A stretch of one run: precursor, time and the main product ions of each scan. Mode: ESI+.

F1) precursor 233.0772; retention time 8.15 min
136.0783 10.0
168.9493 6.0
233.0777 100.0

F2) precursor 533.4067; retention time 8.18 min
85.0987 19.3
131.0874 20.2
170.1915 27.8
249.1511 21.4
267.1771 19.6
307.2395 21.4
334.2302 20.5
431.3774 20.5
516.2086 21.2
531.3865 100.0

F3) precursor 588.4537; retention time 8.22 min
277.2158 25.3
279.2397 7.2
288.1963 13.7
293.2162 8.1
295.2261 12.6
306.2032 100.0
307.2036 23.8
335.2012 7.2
585.4562 8.0
588.4523 27.5

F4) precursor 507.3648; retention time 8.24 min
170.1171 7.9
228.0593 4.5
228.1596 22.8
229.1456 9.6
251.1292 5.6
277.2214 7.4
323.2975 24.0
504.3771 4.9
505.3627 5.8
507.3652 100.0

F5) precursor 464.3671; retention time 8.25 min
99.0354 100.0
141.1295 85.7
179.1349 71.4
191.1458 78.6
198.1385 78.6
295.2679 71.4
308.1688 74.3
339.2226 71.4
447.3409 77.2
447.3714 77.2

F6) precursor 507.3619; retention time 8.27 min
109.0957 39.3
125.0935 33.7
193.1311 37.9
196.1673 39.8
202.1540 42.2
228.1560 34.1
274.2321 34.6
323.2932 34.1
504.3770 54.5
505.3589 100.0

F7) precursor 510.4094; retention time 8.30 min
185.1283 38.4
196.1697 50.8
228.1578 42.0
229.1445 100.0
337.2729 38.8
339.2917 70.0
493.3686 57.3
494.3941 49.5
508.3610 52.4
510.4103 40.7

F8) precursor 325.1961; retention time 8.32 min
124.1212 6.0
209.1154 6.9
256.2683 5.8
263.2391 4.8
265.2450 5.2
283.2664 4.1
284.3011 9.2
307.2300 4.6
323.3111 7.4
325.1941 100.0

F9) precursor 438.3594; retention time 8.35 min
127.0372 15.6
169.0892 19.0
182.1199 100.0
200.1329 17.2
221.1979 14.2
239.2340 13.4
419.3323 15.2
420.3296 38.8
421.3474 23.2
423.3450 16.2

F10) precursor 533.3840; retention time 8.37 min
93.0731 15.3
107.0852 16.6
253.1785 18.9
277.2104 61.1
296.2440 14.0
297.1858 17.2
515.4037 16.4
531.2969 19.2
531.3834 46.4
533.3805 100.0

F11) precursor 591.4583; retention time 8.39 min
277.2148 39.4
279.2292 26.1
288.1975 23.1
295.2229 41.3
297.2374 22.0
306.2054 100.0
307.2064 31.7
588.4565 28.8
589.4564 45.2
591.4608 88.9

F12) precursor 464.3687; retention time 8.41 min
112.0390 13.7
154.1323 12.7
182.1162 100.0
183.1183 19.4
200.1248 20.5
265.2568 8.4
446.2988 7.9
446.3637 17.4
447.3618 10.1
462.3719 8.7

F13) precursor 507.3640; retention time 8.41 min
109.0995 12.9
177.1691 9.4
227.1193 14.5
245.1991 9.7
323.2957 12.5
335.2551 11.0
337.2745 10.7
505.3012 13.9
505.3900 28.1
507.3605 100.0

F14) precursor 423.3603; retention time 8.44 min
121.0906 20.1
137.1156 44.0
162.1315 25.7
180.9807 25.4
189.1693 20.7
285.2281 20.1
293.1040 26.3
311.1073 20.7
421.3550 34.1
423.3549 100.0

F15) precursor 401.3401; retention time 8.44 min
81.0694 20.9
143.1111 21.8
239.2279 22.6
273.2675 21.8
287.2670 27.6
330.2720 22.6
381.3283 20.5
382.3980 28.4
399.3075 100.0
401.3366 72.8

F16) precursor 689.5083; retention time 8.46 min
133.0960 4.7
145.1034 4.3
204.1436 4.2
250.9836 5.3
297.2528 4.5
427.1429 4.8
561.3794 4.6
562.3887 4.0
687.4766 14.9
689.5038 100.0

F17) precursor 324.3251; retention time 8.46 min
97.1012 7.6
143.1473 6.1
149.1291 6.1
261.1927 4.2
271.0968 7.1
305.2425 5.5
321.9302 4.7
322.1932 6.4
324.3225 100.0

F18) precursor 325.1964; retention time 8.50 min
111.0635 7.0
121.0908 10.7
153.0919 5.0
158.9582 6.3
179.0953 4.9
184.1674 6.1
209.1478 6.4
303.2941 7.1
323.1449 7.2
325.1957 100.0

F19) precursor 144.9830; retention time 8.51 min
103.9535 8.7
121.9666 100.0
122.9658 20.3

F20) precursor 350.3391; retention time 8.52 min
86.0932 2.7
123.1102 2.0
154.1237 4.0
168.1419 2.5
238.1880 2.0
275.2094 2.3
277.0044 2.1
289.2857 2.8
348.1975 2.2
350.3373 100.0

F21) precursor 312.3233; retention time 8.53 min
149.0826 13.3
203.1358 10.4
205.1277 8.5
293.2173 13.1
294.1884 11.5
295.1970 17.4
295.2213 10.9
296.2150 11.9
310.3130 20.1
312.3257 100.0

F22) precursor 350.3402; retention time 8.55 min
112.0780 4.1
171.0836 3.0
211.1620 4.2
277.2036 3.4
307.2634 3.6
309.2718 4.1
331.1745 3.3
335.2339 2.8
350.3409 100.0

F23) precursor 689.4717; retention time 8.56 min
97.0708 28.3
167.1011 25.6
179.1144 25.6
547.3598 30.4
559.3666 72.3
672.4248 28.0
686.5395 38.9
687.3901 44.7
687.4286 100.0
687.4829 99.7

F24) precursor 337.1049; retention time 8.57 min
97.1060 84.3
109.1021 65.7
128.1126 82.9
175.1124 72.9
233.2300 71.4
238.1924 67.1
254.2959 94.3
317.1386 70.0
335.1908 95.7
335.3340 100.0

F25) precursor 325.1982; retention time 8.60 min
109.1014 5.2
137.0018 3.3
211.1409 5.3
284.3018 2.8
308.2615 8.8
323.2367 4.6
323.3074 5.8
325.1988 100.0

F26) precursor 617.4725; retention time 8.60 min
233.2256 8.8
235.1355 7.4
306.2505 8.2
317.2091 7.6
319.2232 13.3
321.2357 9.9
335.2204 12.9
615.3589 17.2
615.4499 77.6
617.4695 100.0

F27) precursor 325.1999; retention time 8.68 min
127.1166 4.6
151.1142 6.8
153.0937 4.9
212.0053 6.9
263.1713 4.5
293.2073 6.5
307.2294 5.7
308.2989 4.7
323.2890 9.3
325.1992 100.0

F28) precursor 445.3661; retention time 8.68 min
135.0802 69.3
165.0838 73.0
175.0775 57.6
179.1123 62.2
183.1333 71.2
203.1124 96.4
379.4168 57.6
418.3853 73.8
427.3522 100.0
443.3369 84.7

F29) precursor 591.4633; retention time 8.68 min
189.1153 56.0
263.2399 43.3
277.2068 40.9
293.2112 73.9
309.2295 100.0
335.2180 40.5
335.2438 45.8
571.4496 49.6
589.4264 70.4
589.4849 40.9

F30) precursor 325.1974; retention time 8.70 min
99.1025 7.3
123.1178 7.6
157.1015 5.5
167.1322 6.5
207.1554 4.9
291.1540 10.6
308.2346 4.5
323.1964 5.3
323.2923 9.3
325.1990 100.0

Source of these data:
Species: Homo sapiens
MS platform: maXis
Study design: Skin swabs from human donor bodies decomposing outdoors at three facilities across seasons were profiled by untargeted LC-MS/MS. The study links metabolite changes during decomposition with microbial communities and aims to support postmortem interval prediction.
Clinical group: deceased
Extract: 80% methanol
Method: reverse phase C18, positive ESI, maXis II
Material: skin swab
Treatment: decomposition of donor body outdoors
Project: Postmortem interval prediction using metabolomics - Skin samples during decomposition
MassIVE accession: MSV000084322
